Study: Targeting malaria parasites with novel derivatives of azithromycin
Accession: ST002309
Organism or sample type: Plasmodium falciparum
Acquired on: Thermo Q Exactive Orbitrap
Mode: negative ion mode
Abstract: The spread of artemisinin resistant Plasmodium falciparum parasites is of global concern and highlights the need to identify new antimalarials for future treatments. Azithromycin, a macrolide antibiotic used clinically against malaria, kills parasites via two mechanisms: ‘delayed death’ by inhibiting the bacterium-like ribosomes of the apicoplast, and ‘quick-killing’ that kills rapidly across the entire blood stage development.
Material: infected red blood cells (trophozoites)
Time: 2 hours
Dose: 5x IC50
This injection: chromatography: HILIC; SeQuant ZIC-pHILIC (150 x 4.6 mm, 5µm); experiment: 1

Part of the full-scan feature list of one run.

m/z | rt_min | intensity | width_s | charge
96.970 | 0.26 | 4.6e4 | 14 | -
96.970 | 0.53 | 5.0e4 | 17 | -
96.970 | 0.75 | 6.0e4 | 28 | -
114.936 | 1.17 | 6.6e4 | 42 | -
101.061 | 1.17 | 4.6e4 | 111 | -
628.770 | 1.19 | 3.9e4 | 6 | -
96.970 | 1.39 | 5.5e4 | 53 | -
96.988 | 1.47 | 3.5e4 | 12 | -
213.114 | 1.49 | 3.7e4 | 48 | -
190.944 | 1.55 | 3.7e4 | 66 | -
485.851 | 1.65 | 3.5e4 | 28 | -
96.988 | 1.67 | 3.6e4 | 18 | -
225.198 | 1.97 | 3.6e4 | 7 | -
96.988 | 2.15 | 3.6e4 | 9 | -
96.988 | 2.27 | 3.7e4 | 11 | -
473.860 | 2.35 | 3.5e4 | 8 | -
313.910 | 2.37 | 4.3e4 | 8 | -
629.905 | 2.37 | 4.1e4 | 13 | -
614.801 | 2.37 | 3.7e4 | 12 | -
170.082 | 2.37 | 3.6e4 | 84 | -
740.120 | 2.42 | 3.5e4 | 21 | -
500.823 | 2.48 | 3.5e4 | 45 | -
254.221 | 2.52 | 3.6e4 | 31 | -
225.198 | 2.57 | 4.0e4 | 13 | -
265.148 | 2.57 | 3.5e4 | 35 | -
145.984 | 2.65 | 3.7e4 | 19 | -
96.988 | 2.78 | 4.9e4 | 21 | -
112.015 | 2.78 | 3.6e4 | 48 | -
462.869 | 2.82 | 1.0e5 | 142 | -
656.138 | 2.85 | 4.3e4 | 18 | -
185.972 | 2.88 | 3.5e4 | 9 | -
568.833 | 2.90 | 8.5e4 | 110 | -
485.852 | 2.90 | 4.7e4 | 61 | -
654.790 | 2.96 | 4.4e4 | 7 | -
507.836 | 2.98 | 5.8e4 | 82 | -
238.128 | 3.01 | 3.7e4 | 18 | -
165.039 | 3.03 | 3.4e4 | 25 | -
402.872 | 3.06 | 6.0e4 | 95 | -
91.022 | 3.06 | 3.5e4 | 19 | -
348.388 | 3.08 | 7.7e4 | 71 | -
420.878 | 3.08 | 3.5e4 | 9 | -
825.729 | 3.13 | 4.8e4 | 59 | -
368.884 | 3.13 | 3.7e4 | 41 | -
303.909 | 3.13 | 3.7e4 | 19 | -
96.970 | 3.15 | 5.1e4 | 76 | -
379.883 | 3.15 | 3.4e4 | 15 | -
559.814 | 3.16 | 7.2e4 | 45 | -
96.988 | 3.16 | 5.1e4 | 17 | -
473.860 | 3.18 | 3.9e4 | 20 | -
170.997 | 3.18 | 3.5e4 | 59 | -
526.838 | 3.18 | 3.5e4 | 14 | -
295.907 | 3.20 | 7.2e4 | 116 | -
348.889 | 3.21 | 5.4e4 | 17 | -
738.759 | 3.21 | 3.7e4 | 13 | -
590.815 | 3.23 | 1.1e5 | 133 | -
632.796 | 3.23 | 5.1e4 | 26 | -
189.943 | 3.25 | 7.8e4 | 171 | -
230.936 | 3.25 | 5.0e4 | 64 | -
401.370 | 3.26 | 5.8e4 | 39 | -
665.779 | 3.26 | 5.5e4 | 24 | -
526.832 | 3.26 | 4.3e4 | 8 | -
220.147 | 3.26 | 4.0e4 | 46 | -
613.800 | 3.28 | 5.8e4 | 60 | -
314.900 | 3.30 | 8.3e4 | 48 | -
685.778 | 3.30 | 5.1e4 | 30 | -
1098.653 | 3.30 | 4.3e4 | 24 | -
614.801 | 3.30 | 3.8e4 | 18 | -
718.761 | 3.31 | 1.9e5 | 99 | 1
652.786 | 3.31 | 9.9e4 | 140 | -
389.877 | 3.31 | 9.8e4 | 74 | -
1014.672 | 3.31 | 8.1e4 | 64 | -
368.384 | 3.31 | 5.0e4 | 30 | -
408.855 | 3.31 | 4.8e4 | 15 | -
190.944 | 3.31 | 4.2e4 | 58 | -
802.744 | 3.33 | 7.5e4 | 91 | -
579.812 | 3.33 | 7.4e4 | 44 | -
1036.654 | 3.33 | 5.7e4 | 50 | -
758.756 | 3.33 | 5.0e4 | 16 | -
453.851 | 3.33 | 4.7e4 | 15 | -
355.873 | 3.35 | 4.4e4 | 61 | -
930.690 | 3.36 | 1.8e5 | 81 | 1
908.708 | 3.36 | 8.0e4 | 81 | -
431.868 | 3.36 | 5.7e4 | 27 | -
674.797 | 3.36 | 5.1e4 | 11 | -
696.779 | 3.36 | 4.3e4 | 40 | -
295.406 | 3.36 | 3.5e4 | 12 | -
335.900 | 3.38 | 8.6e4 | 161 | -
128.035 | 3.38 | 4.2e4 | 11 | -
287.161 | 3.38 | 4.0e4 | 10 | -
629.904 | 3.38 | 3.7e4 | 3 | -
336.898 | 3.39 | 8.4e4 | 110 | -
96.988 | 3.39 | 4.7e4 | 10 | -
171.066 | 3.39 | 4.5e4 | 123 | -
246.943 | 3.41 | 8.0e4 | 139 | -
157.051 | 3.41 | 5.3e4 | 75 | -
155.021 | 3.41 | 5.2e4 | 6 | -
159.066 | 3.41 | 4.2e4 | 13 | -
454.337 | 3.41 | 4.1e4 | 6 | -
271.167 | 3.41 | 3.9e4 | 6 | -
129.092 | 3.43 | 3.9e4 | 11 | -
85.950 | 3.44 | 1.3e5 | 3 | -
875.465 | 3.46 | 5.9e4 | 4 | -
143.071 | 3.46 | 3.9e4 | 28 | -
851.468 | 3.48 | 7.0e4 | 7 | -
877.482 | 3.48 | 6.4e4 | 9 | -
96.970 | 3.48 | 5.9e4 | 15 | -
85.727 | 3.49 | 2.3e5 | 4 | -
88.392 | 3.49 | 9.3e4 | 12 | -
781.498 | 3.49 | 8.4e4 | 4 | -
516.332 | 3.51 | 2.1e5 | 9 | 1
94.981 | 3.51 | 1.9e5 | 133 | -
879.499 | 3.51 | 1.9e5 | 9 | -
85.838 | 3.51 | 1.5e5 | 4 | -
829.484 | 3.51 | 1.4e5 | 10 | -
853.483 | 3.51 | 1.4e5 | 13 | -
261.138 | 3.51 | 1.3e5 | 8 | -
236.105 | 3.51 | 5.5e4 | 8 | -
86.286 | 3.51 | 5.0e4 | 4 | -
88.504 | 3.51 | 4.6e4 | 7 | -
791.484 | 3.52 | 2.9e5 | 12 | 1
714.478 | 3.52 | 2.3e5 | 7 | -
85.278 | 3.52 | 4.6e4 | 4 | -
238.128 | 3.52 | 4.5e4 | 5 | -
778.559 | 3.54 | 1.0e5 | 11 | -
493.337 | 3.54 | 4.8e4 | 5 | -
459.792 | 3.54 | 3.8e4 | 6 | -
85.614 | 3.55 | 1.2e5 | 8 | -
88.505 | 3.55 | 8.2e4 | 7 | -
90.171 | 3.55 | 5.5e4 | 11 | -
86.172 | 3.55 | 4.0e4 | 10 | -
85.838 | 3.57 | 2.3e5 | 5 | -
87.393 | 3.57 | 2.1e5 | 11 | -
471.289 | 3.57 | 1.1e5 | 5 | -
88.617 | 3.57 | 8.1e4 | 11 | -
855.501 | 3.59 | 2.6e5 | 10 | -
86.175 | 3.59 | 1.9e5 | 11 | -
854.492 | 3.59 | 1.9e5 | 6 | -
460.297 | 3.59 | 1.6e5 | 8 | -
417.264 | 3.59 | 1.6e5 | 8 | -
731.488 | 3.59 | 1.6e5 | 7 | -
86.059 | 3.59 | 1.1e5 | 15 | -
86.286 | 3.59 | 7.0e4 | 7 | -
88.169 | 3.59 | 4.7e4 | 4 | -
85.503 | 3.60 | 2.6e5 | 12 | -
85.948 | 3.60 | 2.4e5 | 10 | -
819.517 | 3.60 | 2.3e5 | 11 | -
88.394 | 3.60 | 2.1e5 | 8 | -
881.514 | 3.60 | 1.9e5 | 5 | -
695.464 | 3.60 | 1.7e5 | 6 | -
85.724 | 3.60 | 1.2e5 | 15 | -
85.501 | 3.60 | 9.4e4 | 15 | -
89.835 | 3.60 | 7.7e4 | 7 | -
92.952 | 3.60 | 5.5e4 | 7 | -
379.753 | 3.62 | 2.8e5 | 7 | -
757.499 | 3.62 | 2.6e5 | 10 | -
417.769 | 3.62 | 2.3e5 | 10 | -
674.485 | 3.62 | 2.2e5 | 11 | -
89.837 | 3.62 | 2.1e5 | 12 | -
717.474 | 3.62 | 1.8e5 | 15 | -
911.564 | 3.62 | 1.8e5 | 6 | -
85.614 | 3.62 | 9.2e4 | 5 | -
86.946 | 3.62 | 9.1e4 | 7 | -
92.728 | 3.62 | 7.4e4 | 13 | -
89.949 | 3.62 | 7.0e4 | 7 | -
901.546 | 3.62 | 7.0e4 | 10 | -
85.279 | 3.62 | 6.3e4 | 6 | -
87.282 | 3.62 | 6.3e4 | 8 | -
92.840 | 3.62 | 6.2e4 | 11 | -
92.067 | 3.62 | 4.8e4 | 10 | -
87.171 | 3.63 | 2.0e5 | 11 | -
90.173 | 3.63 | 1.6e5 | 9 | -
90.058 | 3.63 | 8.5e4 | 9 | -
87.169 | 3.63 | 6.3e4 | 13 | -
390.745 | 3.65 | 2.8e5 | 7 | 2
466.308 | 3.65 | 2.3e5 | 13 | -
87.506 | 3.65 | 1.6e5 | 7 | -
723.496 | 3.65 | 7.9e4 | 11 | -
87.618 | 3.65 | 5.7e4 | 12 | -
416.761 | 3.66 | 2.5e5 | 9 | -
697.482 | 3.66 | 1.8e5 | 15 | -
339.200 | 3.66 | 1.7e5 | 12 | -
672.470 | 3.66 | 1.6e5 | 7 | -
856.508 | 3.66 | 1.6e5 | 14 | -
804.480 | 3.66 | 1.2e5 | 11 | -
756.484 | 3.68 | 2.1e5 | 11 | -
887.563 | 3.68 | 1.8e5 | 6 | -
721.488 | 3.68 | 1.4e5 | 13 | -
394.270 | 3.68 | 8.7e4 | 7 | -
325.185 | 3.69 | 2.6e5 | 11 | -
285.223 | 3.69 | 1.9e5 | 8 | -
435.958 | 3.69 | 1.7e5 | 11 | -
751.544 | 3.69 | 1.7e5 | 8 | -
768.551 | 3.69 | 1.5e5 | 5 | -
87.506 | 3.69 | 1.0e5 | 4 | -
664.525 | 3.69 | 7.8e4 | 11 | -
311.169 | 3.71 | 2.3e5 | 8 | -
270.252 | 3.71 | 1.9e5 | 27 | -
301.218 | 3.71 | 1.8e5 | 15 | -
659.488 | 3.71 | 1.1e5 | 6 | -
712.294 | 3.72 | 2.9e5 | 13 | -
661.505 | 3.72 | 2.5e5 | 11 | 1
313.079 | 3.72 | 1.5e5 | 17 | -
309.174 | 3.72 | 1.3e5 | 13 | -
295.264 | 3.72 | 1.2e5 | 8 | -
182.010 | 3.72 | 9.8e4 | 19 | -
329.249 | 3.74 | 2.6e5 | 13 | -
165.041 | 3.74 | 2.0e5 | 13 | -
277.145 | 3.74 | 1.5e5 | 7 | -
123.902 | 3.74 | 1.5e5 | 6 | -
101.061 | 3.74 | 4.1e4 | 7 | -
239.060 | 3.75 | 2.7e5 | 7 | -
728.526 | 3.75 | 1.9e5 | 7 | -
697.292 | 3.75 | 1.2e5 | 14 | -
96.970 | 3.75 | 6.9e4 | 12 | -
90.951 | 3.75 | 5.9e4 | 6 | -
722.514 | 3.77 | 2.8e5 | 10 | -
309.280 | 3.77 | 1.6e5 | 10 | -
94.067 | 3.77 | 6.5e4 | 6 | -
93.844 | 3.77 | 6.1e4 | 6 | -
767.547 | 3.79 | 3.0e5 | 13 | -
507.273 | 3.79 | 2.2e5 | 11 | -
896.599 | 3.79 | 2.1e5 | 10 | -
902.539 | 3.79 | 1.4e5 | 11 | -
242.221 | 3.79 | 1.3e5 | 14 | -
319.228 | 3.79 | 1.2e5 | 6 | -
114.936 | 3.79 | 1.2e5 | 8 | -
93.619 | 3.79 | 4.0e4 | 6 | -
684.263 | 3.80 | 3.0e5 | 13 | -
305.249 | 3.80 | 2.3e5 | 13 | -
90.953 | 3.80 | 2.1e5 | 8 | -
656.232 | 3.80 | 1.9e5 | 8 | -
718.531 | 3.80 | 1.8e5 | 6 | -
814.525 | 3.80 | 1.8e5 | 6 | -
637.505 | 3.80 | 1.7e5 | 3 | -
850.610 | 3.82 | 2.7e5 | 23 | -
686.477 | 3.82 | 1.9e5 | 11 | -
905.557 | 3.82 | 1.8e5 | 8 | -
894.587 | 3.82 | 1.7e5 | 8 | -
832.575 | 3.82 | 1.7e5 | 9 | -
497.289 | 3.82 | 1.6e5 | 8 | -
702.507 | 3.82 | 1.4e5 | 11 | -
295.228 | 3.83 | 1.4e5 | 5 | -
239.129 | 3.85 | 2.4e5 | 11 | -
93.620 | 3.85 | 9.9e4 | 5 | -
723.514 | 3.85 | 7.1e4 | 11 | -
780.533 | 3.86 | 1.6e5 | 33 | -
269.212 | 3.88 | 2.0e5 | 13 | -
835.595 | 3.89 | 1.7e5 | 9 | -
91.286 | 3.89 | 1.2e5 | 13 | -
115.077 | 3.89 | 6.9e4 | 5 | -
220.147 | 3.91 | 2.1e5 | 5 | -
309.171 | 3.91 | 1.0e5 | 7 | -
92.067 | 3.92 | 7.8e4 | 22 | -
782.543 | 3.94 | 2.8e5 | 9 | -
722.513 | 3.94 | 2.6e5 | 10 | -
211.170 | 3.95 | 2.7e5 | 5 | -
404.310 | 3.95 | 2.5e5 | 16 | -
91.174 | 3.95 | 1.7e5 | 15 | -
791.535 | 3.98 | 2.4e5 | 28 | -
197.155 | 4.00 | 2.8e5 | 10 | -
200.174 | 4.00 | 2.5e5 | 6 | -
1116.876 | 4.01 | 1.2e5 | 4 | -
393.279 | 4.01 | 1.2e5 | 9 | -
205.160 | 4.05 | 2.6e5 | 7 | -
796.549 | 4.05 | 2.2e5 | 9 | -
1088.849 | 4.05 | 1.2e5 | 11 | -
239.141 | 4.05 | 9.2e4 | 5 | -
157.130 | 4.08 | 1.1e5 | 6 | -
114.936 | 4.08 | 1.1e5 | 6 | -
145.051 | 4.09 | 2.3e5 | 8 | -
91.174 | 4.09 | 1.6e5 | 38 | -
700.499 | 4.11 | 2.3e5 | 44 | -
90.953 | 4.11 | 2.2e5 | 16 | -
365.246 | 4.11 | 2.2e5 | 13 | -
277.144 | 4.11 | 2.2e5 | 7 | -
619.289 | 4.11 | 2.0e5 | 10 | -
689.497 | 4.11 | 1.9e5 | 6 | -
283.324 | 4.12 | 2.2e5 | 6 | -
571.289 | 4.12 | 2.1e5 | 12 | -
686.478 | 4.12 | 1.6e5 | 21 | -
94.068 | 4.14 | 7.0e4 | 26 | -
169.124 | 4.15 | 2.2e5 | 14 | -
415.290 | 4.15 | 7.4e4 | 9 | -
91.289 | 4.17 | 2.5e5 | 8 | -
283.213 | 4.17 | 1.9e5 | 13 | -
722.513 | 4.17 | 1.2e5 | 11 | -
93.737 | 4.18 | 2.8e5 | 27 | -
718.525 | 4.18 | 2.3e5 | 7 | -
386.169 | 4.18 | 2.1e5 | 11 | -
90.953 | 4.18 | 1.9e5 | 11 | -
451.361 | 4.18 | 1.1e5 | 8 | -
312.299 | 4.18 | 1.1e5 | 22 | -
280.237 | 4.18 | 8.5e4 | 6 | -
749.538 | 4.20 | 2.8e5 | 25 | -
907.607 | 4.20 | 2.6e5 | 5 | -
872.596 | 4.21 | 1.9e5 | 17 | -
206.950 | 4.21 | 1.8e5 | 5 | -
388.155 | 4.21 | 8.3e4 | 8 | -
283.192 | 4.23 | 2.4e5 | 14 | -
776.551 | 4.23 | 1.9e5 | 5 | -
93.848 | 4.24 | 1.1e5 | 16 | -
93.620 | 4.24 | 4.3e4 | 6 | -
94.981 | 4.26 | 1.7e5 | 13 | -
809.518 | 4.26 | 8.2e4 | 8 | -
88.062 | 4.26 | 7.0e4 | 13 | -
331.276 | 4.27 | 1.9e5 | 6 | -
201.113 | 4.27 | 1.7e5 | 9 | -
208.062 | 4.27 | 1.6e5 | 13 | -
782.535 | 4.27 | 1.6e5 | 10 | -
238.108 | 4.29 | 1.6e5 | 32 | -
500.279 | 4.30 | 2.8e5 | 5 | -
311.140 | 4.30 | 2.6e5 | 10 | -
811.533 | 4.30 | 1.7e5 | 15 | -
702.507 | 4.30 | 1.5e5 | 5 | -
673.480 | 4.30 | 1.4e5 | 10 | -
879.583 | 4.32 | 2.2e5 | 8 | -
448.307 | 4.32 | 1.7e5 | 14 | -
612.388 | 4.32 | 1.2e5 | 7 | -
761.392 | 4.32 | 7.3e4 | 9 | -
583.346 | 4.33 | 2.1e5 | 9 | -
670.493 | 4.33 | 1.6e5 | 20 | -
451.296 | 4.33 | 9.9e4 | 7 | -
418.317 | 4.33 | 8.6e4 | 9 | -
91.289 | 4.35 | 2.4e5 | 8 | -
540.331 | 4.36 | 2.1e5 | 12 | -
659.547 | 4.36 | 1.6e5 | 6 | -
476.279 | 4.36 | 1.5e5 | 12 | -
227.166 | 4.36 | 6.6e4 | 12 | -
873.672 | 4.38 | 2.1e5 | 15 | -
337.122 | 4.38 | 1.5e5 | 7 | -
478.294 | 4.39 | 2.9e5 | 12 | -
381.203 | 4.39 | 2.5e5 | 22 | -
702.507 | 4.39 | 1.0e5 | 12 | -
93.847 | 4.39 | 9.7e4 | 5 | -
193.051 | 4.39 | 8.0e4 | 6 | -
568.365 | 4.41 | 2.5e5 | 8 | -
277.157 | 4.41 | 2.3e5 | 8 | -
239.141 | 4.41 | 1.9e5 | 4 | -
687.579 | 4.41 | 1.5e5 | 15 | -
256.209 | 4.41 | 1.3e5 | 6 | -
580.326 | 4.43 | 2.1e5 | 12 | -
453.282 | 4.43 | 1.6e5 | 9 | -
865.588 | 4.44 | 1.9e5 | 37 | -
776.554 | 4.44 | 1.5e5 | 10 | -
391.289 | 4.44 | 1.4e5 | 9 | -
526.316 | 4.46 | 2.8e5 | 8 | -
835.594 | 4.46 | 1.4e5 | 17 | -
93.848 | 4.46 | 1.2e5 | 9 | -
822.500 | 4.47 | 8.2e4 | 10 | -
271.167 | 4.47 | 7.3e4 | 7 | -
874.675 | 4.47 | 6.2e4 | 11 | -
464.314 | 4.47 | 6.0e4 | 7 | -
336.328 | 4.49 | 1.9e5 | 10 | -
90.953 | 4.49 | 1.5e5 | 17 | -
902.538 | 4.50 | 1.7e5 | 16 | 1
872.598 | 4.50 | 1.5e5 | 19 | -
283.291 | 4.52 | 2.0e5 | 5 | -
542.348 | 4.52 | 1.8e5 | 10 | -
926.536 | 4.52 | 1.2e5 | 16 | -
451.305 | 4.52 | 9.3e4 | 26 | -
829.591 | 4.53 | 1.7e5 | 16 | -
689.497 | 4.53 | 7.7e4 | 8 | -
284.285 | 4.53 | 7.6e4 | 9 | -
187.134 | 4.55 | 2.0e5 | 8 | -
697.480 | 4.55 | 6.3e4 | 9 | -
157.051 | 4.55 | 5.6e4 | 6 | -
295.112 | 4.55 | 4.4e4 | 6 | -
845.579 | 4.56 | 2.9e5 | 8 | -
213.114 | 4.56 | 1.5e5 | 6 | -
867.558 | 4.56 | 6.7e4 | 8 | -
796.555 | 4.56 | 6.2e4 | 13 | -
94.068 | 4.56 | 5.5e4 | 15 | -
409.236 | 4.56 | 5.3e4 | 8 | -
772.525 | 4.58 | 1.6e5 | 6 | -
832.572 | 4.58 | 1.3e5 | 37 | -
127.077 | 4.58 | 1.3e5 | 5 | -
114.936 | 4.58 | 1.3e5 | 26 | -
715.468 | 4.59 | 2.8e5 | 9 | -
141.092 | 4.59 | 2.0e5 | 5 | -
283.222 | 4.59 | 1.1e5 | 13 | -
360.239 | 4.59 | 1.0e5 | 5 | -
255.126 | 4.59 | 8.6e4 | 6 | -
270.253 | 4.59 | 4.8e4 | 6 | -
171.103 | 4.61 | 2.8e5 | 14 | -
331.277 | 4.61 | 6.6e4 | 8 | -
408.226 | 4.62 | 1.8e5 | 8 | -
300.193 | 4.62 | 1.7e5 | 10 | -
254.104 | 4.62 | 1.5e5 | 7 | -
673.482 | 4.62 | 1.4e5 | 11 | -
201.113 | 4.62 | 1.3e5 | 15 | -
178.051 | 4.62 | 1.2e5 | 5 | -
96.970 | 4.62 | 1.0e5 | 67 | -
185.118 | 4.62 | 3.9e4 | 6 | -
313.120 | 4.64 | 2.4e5 | 5 | -
905.555 | 4.64 | 1.9e5 | 25 | -
173.118 | 4.64 | 1.2e5 | 5 | -
199.098 | 4.64 | 1.1e5 | 8 | -
227.093 | 4.64 | 6.6e4 | 11 | -
442.267 | 4.65 | 2.9e5 | 6 | -
464.302 | 4.65 | 1.9e5 | 6 | -
